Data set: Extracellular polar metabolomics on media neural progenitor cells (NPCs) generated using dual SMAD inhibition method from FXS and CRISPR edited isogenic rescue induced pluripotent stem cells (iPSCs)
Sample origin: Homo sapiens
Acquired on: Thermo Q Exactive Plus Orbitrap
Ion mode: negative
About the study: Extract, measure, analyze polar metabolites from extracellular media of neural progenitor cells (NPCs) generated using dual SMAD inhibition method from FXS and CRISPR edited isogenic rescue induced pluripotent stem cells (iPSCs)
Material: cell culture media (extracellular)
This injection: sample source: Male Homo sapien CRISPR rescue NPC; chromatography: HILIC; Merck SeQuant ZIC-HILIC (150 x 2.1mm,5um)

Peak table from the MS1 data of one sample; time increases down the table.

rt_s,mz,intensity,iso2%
613,150.937,5.3e4,-
614,425.081,6.4e5,-
614,447.063,8.9e4,-
615,91.029,5.7e5,-
615,138.030,1.1e5,-
615,135.019,8.6e4,-
615,149.035,6.4e4,-
615,136.990,5.6e4,-
617,426.085,1.0e5,-
617,158.071,6.7e4,-
617,172.051,5.7e4,-
618,78.958,2.1e5,-
618,241.084,1.1e5,-
618,155.035,1.0e5,-
618,95.012,9.7e4,-
618,138.019,9.0e4,-
618,218.068,7.8e4,-
618,199.073,6.7e4,-
618,392.863,6.5e4,-
618,96.044,6.0e4,-
620,462.115,8.8e4,-
620,212.937,6.9e4,-
621,75.007,5.8e5,-
621,136.006,2.5e5,-
621,200.968,1.0e5,-
621,120.995,6.7e4,-
621,141.066,6.7e4,-
621,272.883,5.3e4,-
623,93.033,5.8e5,-
623,172.969,1.2e5,-
623,234.933,7.0e4,-
624,112.936,9.1e4,-
624,185.154,6.9e4,-
625,80.964,5.8e5,-
625,94.991,2.4e5,-
625,135.030,1.1e5,-
625,232.084,8.2e4,-
625,212.057,7.2e4,-
625,201.973,7.0e4,-
625,79.956,6.5e4,-
625,138.055,6.0e4,-
627,171.067,6.7e5,-
627,130.040,6.4e5,-
627,90.008,6.4e5,-
627,133.051,6.3e5,-
627,134.035,6.0e5,-
627,120.056,5.6e5,-
627,186.078,4.8e5,-
627,105.045,4.7e5,-
627,147.067,4.6e5,-
627,175.062,4.4e5,-
627,93.008,4.0e5,-
627,150.066,3.7e5,-
627,172.062,3.4e5,-
627,189.077,3.3e5,-
627,144.056,3.1e5,-
627,162.066,3.0e5,-
627,160.051,2.9e5,-
627,173.046,2.9e5,-
627,202.073,2.9e5,-
627,146.071,2.7e5,-
627,198.078,2.6e5,-
627,146.035,2.5e5,-
627,133.040,2.3e5,-
627,190.073,2.1e5,-
627,214.073,2.1e5,-
627,210.078,2.0e5,-
627,173.082,2.0e5,-
627,213.089,2.0e5,-
627,108.055,1.9e5,-
627,116.024,1.9e5,-
627,164.046,1.9e5,-
627,201.078,1.8e5,-
627,174.066,1.7e5,-
627,183.067,1.7e5,-
627,123.019,1.6e5,-
627,185.082,1.6e5,-
627,89.013,1.6e5,-
627,172.949,1.6e5,-
627,120.019,1.6e5,-
627,191.057,1.6e5,-
627,119.060,1.5e5,-
627,156.056,1.5e5,-
627,152.045,1.4e5,-
627,196.062,1.4e5,-
627,212.094,1.4e5,-
627,211.073,1.3e5,-
627,158.035,1.3e5,-
627,199.073,1.3e5,-
627,176.046,1.3e5,-
627,166.061,1.2e5,-
627,199.062,1.2e5,-
627,158.071,1.2e5,-
627,205.072,1.2e5,-
627,162.077,1.1e5,-
627,169.051,1.0e5,-
627,142.040,1.0e5,-
627,226.073,9.7e4,-
627,217.072,9.2e4,-
627,215.093,8.9e4,-
